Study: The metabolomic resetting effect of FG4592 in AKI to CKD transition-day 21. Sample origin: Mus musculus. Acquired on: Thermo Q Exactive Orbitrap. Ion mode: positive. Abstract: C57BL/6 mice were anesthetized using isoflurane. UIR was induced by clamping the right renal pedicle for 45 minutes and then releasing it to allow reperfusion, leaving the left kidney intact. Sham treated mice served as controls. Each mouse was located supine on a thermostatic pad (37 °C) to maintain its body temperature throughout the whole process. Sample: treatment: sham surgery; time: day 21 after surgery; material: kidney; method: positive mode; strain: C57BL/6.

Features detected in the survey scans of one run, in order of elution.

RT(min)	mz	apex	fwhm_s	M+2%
10.56	132.1	3.2e6	15	-
10.56	101.1	1.9e6	20	-
10.56	200.0	1.0e6	8	-
10.56	141.1	4.6e5	15	-
10.56	798.8	3.5e5	23	-
10.56	878.8	2.7e5	35	-
10.59	291.1	5.0e5	5	-
10.59	129.1	4.9e5	17	-
10.59	94.0	4.3e5	199	-
10.59	152.0	3.4e5	8	-
10.59	878.9	2.9e5	34	-
10.59	314.1	2.0e5	8	-
10.61	156.0	6.5e5	26	-
10.61	878.7	3.9e5	17	-
10.61	976.2	2.4e5	24	-
10.64	176.1	1.0e6	6	-
10.64	200.0	9.9e5	9	-
10.64	120.1	7.9e5	38	-
10.64	144.1	7.1e5	82	-
10.64	111.1	6.1e5	33	-
10.64	878.7	3.7e5	17	-
10.64	146.1	3.4e5	15	-
10.64	149.1	2.1e5	14	-
10.66	353.2	2.3e6	6	-
10.66	200.1	1.3e6	6	-
10.66	393.2	1.0e6	6	-
10.66	151.1	5.2e5	14	-
10.66	107.1	5.2e5	18	-
10.66	335.2	3.0e5	7	-
10.69	205.1	2.1e6	20	5
10.69	112.0	8.0e5	16	-
10.69	156.1	2.6e5	26	-
10.72	151.1	6.3e5	24	-
10.72	114.1	5.0e5	67	-
10.72	138.1	4.8e5	115	-
10.72	680.4	3.2e5	4	-
10.74	132.1	3.1e6	14	-
10.74	158.1	5.0e5	53	-
10.74	132.1	4.6e5	6	-
10.74	150.1	4.5e5	91	-
